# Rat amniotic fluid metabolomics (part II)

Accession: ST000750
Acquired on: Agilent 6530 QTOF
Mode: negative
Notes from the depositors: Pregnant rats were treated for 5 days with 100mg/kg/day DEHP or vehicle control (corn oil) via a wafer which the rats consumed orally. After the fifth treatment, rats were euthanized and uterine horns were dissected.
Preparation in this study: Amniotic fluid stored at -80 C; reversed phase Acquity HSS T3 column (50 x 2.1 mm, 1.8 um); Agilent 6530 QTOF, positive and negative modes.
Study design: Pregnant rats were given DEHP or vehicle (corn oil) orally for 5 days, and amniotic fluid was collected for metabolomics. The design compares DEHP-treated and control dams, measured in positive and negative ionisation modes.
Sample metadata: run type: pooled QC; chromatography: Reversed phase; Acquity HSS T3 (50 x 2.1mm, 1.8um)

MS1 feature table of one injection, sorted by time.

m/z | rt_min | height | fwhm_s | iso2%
589.154 | 2.45 | 2.1e3 | 7 | -
295.043 | 2.45 | 1.9e3 | 6 | -
351.006 | 2.45 | 1.9e3 | 9 | -
430.078 | 2.45 | 1.4e3 | 7 | -
423.156 | 2.45 | 1.1e3 | 4 | -
751.254 | 2.45 | 9.5e2 | 7 | -
471.076 | 2.45 | 2.7e3 | 5 | -
418.039 | 2.45 | 2.7e3 | 7 | -
403.074 | 2.45 | 2.5e3 | 9 | -
352.001 | 2.45 | 1.9e3 | 11 | -
590.145 | 2.45 | 1.8e3 | 8 | -
267.096 | 2.45 | 1.8e3 | 4 | -
303.082 | 2.45 | 1.5e3 | 7 | -
787.223 | 2.45 | 1.5e3 | 8 | -
257.077 | 2.45 | 1.5e3 | 8 | -
145.058 | 2.45 | 1.3e3 | 13 | -
446.145 | 2.45 | 1.2e3 | 8 | -
584.122 | 2.46 | 2.7e3 | 8 | -
719.238 | 2.46 | 2.5e3 | 8 | -
420.044 | 2.46 | 2.2e3 | 9 | -
428.068 | 2.46 | 1.8e3 | 10 | -
518.187 | 2.46 | 1.1e3 | 7 | -
286.001 | 2.46 | 1.1e3 | 6 | -
384.078 | 2.46 | 1.1e3 | 7 | -
600.164 | 2.47 | 4.8e3 | 8 | -
191.014 | 2.47 | 4.6e3 | 5 | -
710.225 | 2.47 | 4.5e3 | 7 | -
429.075 | 2.47 | 4.0e3 | 9 | -
202.045 | 2.47 | 1.9e3 | 7 | -
210.075 | 2.47 | 1.7e3 | 7 | -
591.149 | 2.47 | 1.2e3 | 8 | -
195.050 | 2.47 | 1.2e3 | 11 | -
248.114 | 2.47 | 1.0e3 | 9 | -
200.048 | 2.48 | 4.7e3 | 8 | -
409.091 | 2.48 | 2.0e3 | 10 | -
606.180 | 2.48 | 1.8e3 | 8 | -
109.029 | 2.48 | 1.2e3 | 5 | -
234.063 | 2.48 | 1.1e3 | 11 | -
725.257 | 2.48 | 1.0e3 | 4 | -
209.069 | 2.48 | 1.0e3 | 6 | -
586.128 | 2.48 | 9.3e2 | 4 | -
474.072 | 2.49 | 1.4e3 | 9 | -
218.996 | 2.49 | 1.2e3 | 7 | -
270.043 | 2.49 | 1.1e3 | 4 | -
405.072 | 2.49 | 9.3e2 | 10 | -
235.072 | 2.50 | 3.5e3 | 9 | -
461.178 | 2.50 | 1.5e3 | 5 | -
345.993 | 2.50 | 1.5e3 | 10 | -
668.149 | 2.50 | 1.4e3 | 9 | -
59.015 | 2.50 | 1.0e3 | 7 | -
296.099 | 2.50 | 2.8e3 | 6 | -
332.080 | 2.50 | 2.6e3 | 4 | -
237.067 | 2.50 | 1.8e3 | 8 | -
206.995 | 2.50 | 1.2e3 | 7 | -
185.044 | 2.50 | 1.1e3 | 3 | -
327.094 | 2.50 | 9.7e2 | 14 | -
295.037 | 2.51 | 1.4e3 | 4 | -
327.089 | 2.51 | 1.2e3 | 6 | -
368.032 | 2.51 | 1.0e3 | 11 | -
338.047 | 2.51 | 1.0e3 | 3 | -
358.006 | 2.51 | 9.3e2 | 7 | -
362.018 | 2.53 | 2.3e3 | 6 | -
310.002 | 2.53 | 1.2e3 | 9 | -
145.053 | 2.53 | 1.1e3 | 7 | -
129.019 | 2.54 | 3.7e3 | 11 | -
255.232 | 2.54 | 9.7e2 | 54 | -
317.066 | 2.56 | 1.1e3 | 12 | -
293.055 | 2.57 | 1.6e3 | 5 | -
201.038 | 2.57 | 1.3e3 | 3 | -
178.975 | 2.57 | 1.2e3 | 5 | -
218.986 | 2.58 | 1.1e3 | 4 | -
188.059 | 2.59 | 1.1e3 | 5 | -
116.071 | 2.60 | 1.6e3 | 31 | -
185.040 | 2.61 | 1.0e3 | 10 | -
207.837 | 2.61 | 9.4e2 | 8 | -
188.056 | 2.62 | 1.1e3 | 9 | -
226.917 | 2.62 | 1.0e3 | 8 | -
357.082 | 2.65 | 1.1e3 | 5 | -
186.930 | 2.66 | 1.3e3 | 16 | -
207.931 | 2.66 | 1.3e3 | 28 | -
304.914 | 2.66 | 1.0e3 | 17 | -
225.085 | 2.67 | 2.5e3 | 7 | -
178.977 | 2.67 | 1.5e3 | 28 | -
164.938 | 2.68 | 3.8e3 | 26 | -
226.918 | 2.71 | 1.0e3 | 16 | -
162.837 | 2.71 | 1.0e3 | 10 | -
180.972 | 2.72 | 2.4e3 | 23 | -
355.074 | 2.73 | 1.1e3 | 9 | -
218.980 | 2.73 | 1.1e3 | 13 | -
359.144 | 2.73 | 1.0e3 | 4 | -
331.114 | 2.74 | 4.4e3 | 6 | -
161.078 | 2.75 | 1.2e3 | 4 | -
235.925 | 2.76 | 9.2e2 | 17 | -
310.931 | 2.76 | 1.4e3 | 23 | -
131.035 | 2.77 | 2.1e3 | 4 | -
286.053 | 2.79 | 1.2e3 | 5 | -
199.024 | 2.80 | 1.2e3 | 9 | -
284.055 | 2.81 | 3.1e3 | 5 | -
248.962 | 2.81 | 2.0e3 | 21 | -
242.943 | 2.82 | 3.9e3 | 28 | -
130.962 | 2.82 | 1.1e3 | 26 | -
215.032 | 2.83 | 2.8e3 | 11 | -
102.957 | 2.83 | 1.8e3 | 22 | -
190.927 | 2.83 | 1.3e3 | 23 | -
166.926 | 2.83 | 1.3e3 | 18 | -
207.051 | 2.83 | 1.2e3 | 41 | -
157.012 | 2.84 | 2.8e3 | 25 | -
146.982 | 2.85 | 2.3e3 | 23 | -
197.023 | 2.85 | 1.9e3 | 16 | -
217.031 | 2.85 | 1.2e3 | 10 | -
164.934 | 2.86 | 3.2e3 | 4 | -
232.918 | 2.86 | 1.3e3 | 21 | -
185.043 | 2.87 | 3.4e3 | 6 | -
247.015 | 2.87 | 1.1e3 | 5 | -
229.070 | 2.88 | 1.3e3 | 4 | -
148.981 | 2.88 | 9.1e2 | 5 | -
358.147 | 2.90 | 1.8e3 | 10 | -
330.116 | 2.91 | 4.7e3 | 15 | -
288.092 | 2.91 | 9.5e2 | 6 | -
136.863 | 2.91 | 9.3e2 | 51 | -
384.141 | 2.92 | 1.1e3 | 9 | -
343.978 | 2.93 | 1.4e3 | 10 | -
346.048 | 2.94 | 1.0e3 | 8 | -
416.055 | 2.96 | 2.2e3 | 7 | -
230.954 | 2.97 | 9.5e2 | 7 | -
344.050 | 2.98 | 2.1e3 | 8 | -
368.973 | 2.99 | 1.3e3 | 4 | -
190.928 | 2.99 | 1.2e3 | 16 | -
87.045 | 2.99 | 1.0e3 | 5 | -
240.977 | 3.00 | 1.6e3 | 5 | -
281.107 | 3.03 | 1.5e3 | 6 | -
209.065 | 3.03 | 9.5e2 | 11 | -
166.925 | 3.05 | 9.3e2 | 16 | -
225.086 | 3.06 | 2.3e3 | 6 | -
422.064 | 3.06 | 1.5e3 | 28 | -
406.024 | 3.11 | 1.1e3 | 13 | -
340.037 | 3.11 | 9.1e2 | 10 | -
513.132 | 3.11 | 9.1e2 | 9 | -
416.050 | 3.12 | 2.8e3 | 18 | -
332.097 | 3.12 | 1.8e3 | 5 | -
288.091 | 3.12 | 1.3e3 | 15 | -
286.241 | 3.12 | 1.3e3 | 26 | -
308.082 | 3.12 | 1.1e3 | 18 | -
360.029 | 3.12 | 9.3e2 | 9 | -
406.021 | 3.13 | 1.2e3 | 10 | -
370.044 | 3.14 | 1.2e3 | 28 | -
484.035 | 3.16 | 1.0e3 | 27 | -
595.163 | 3.17 | 1.4e3 | 15 | -
346.044 | 3.17 | 1.2e3 | 10 | -
355.082 | 3.18 | 1.0e3 | 17 | -
330.116 | 3.21 | 2.0e3 | 4 | -
332.095 | 3.21 | 1.7e3 | 10 | -
344.046 | 3.22 | 2.8e3 | 25 | -
217.018 | 3.22 | 1.1e3 | 6 | -
255.232 | 3.22 | 1.1e3 | 36 | -
382.101 | 3.24 | 5.0e3 | 7 | -
346.038 | 3.24 | 1.1e3 | 7 | -
382.100 | 3.25 | 4.6e3 | 4 | -
277.066 | 3.25 | 2.4e3 | 18 | -
302.057 | 3.26 | 3.0e3 | 20 | -
511.138 | 3.26 | 2.6e3 | 14 | -
307.999 | 3.26 | 1.0e3 | 20 | -
346.108 | 3.26 | 1.0e3 | 3 | -
716.255 | 3.26 | 9.4e2 | 4 | -
146.082 | 3.26 | 4.2e3 | 6 | -
491.132 | 3.26 | 2.3e3 | 6 | 37
481.178 | 3.26 | 1.7e3 | 5 | -
526.104 | 3.26 | 1.3e3 | 4 | -
308.991 | 3.26 | 1.1e3 | 4 | -
754.225 | 3.26 | 9.7e2 | 6 | -
490.125 | 3.27 | 3.5e3 | 4 | -
342.969 | 3.27 | 3.1e3 | 4 | -
710.244 | 3.27 | 2.7e3 | 4 | -
344.969 | 3.27 | 2.7e3 | 4 | -
579.139 | 3.27 | 2.5e3 | 15 | -
758.250 | 3.27 | 2.3e3 | 5 | -
380.943 | 3.27 | 2.2e3 | 3 | -
306.991 | 3.27 | 2.1e3 | 5 | -
941.380 | 3.27 | 1.9e3 | 4 | -
378.944 | 3.27 | 1.9e3 | 4 | -
762.258 | 3.27 | 1.8e3 | 6 | -
752.231 | 3.27 | 1.7e3 | 9 | -
993.321 | 3.27 | 1.4e3 | 4 | 47
573.125 | 3.27 | 1.2e3 | 6 | -
462.191 | 3.27 | 1.2e3 | 5 | -
732.224 | 3.27 | 1.1e3 | 4 | -
308.089 | 3.27 | 1.1e3 | 3 | -
445.201 | 3.27 | 9.1e2 | 5 | -
527.109 | 3.28 | 4.2e3 | 4 | 40
345.974 | 3.28 | 2.8e3 | 13 | -
589.154 | 3.28 | 2.6e3 | 14 | -
318.034 | 3.28 | 2.3e3 | 5 | -
768.267 | 3.28 | 1.4e3 | 8 | -
475.169 | 3.28 | 1.3e3 | 5 | -
513.134 | 3.28 | 1.1e3 | 8 | -
343.977 | 3.29 | 4.1e3 | 14 | -
453.096 | 3.29 | 1.6e3 | 4 | -
358.148 | 3.32 | 4.6e3 | 3 | -
330.116 | 3.32 | 3.4e3 | 3 | -
149.028 | 3.35 | 1.9e3 | 5 | -
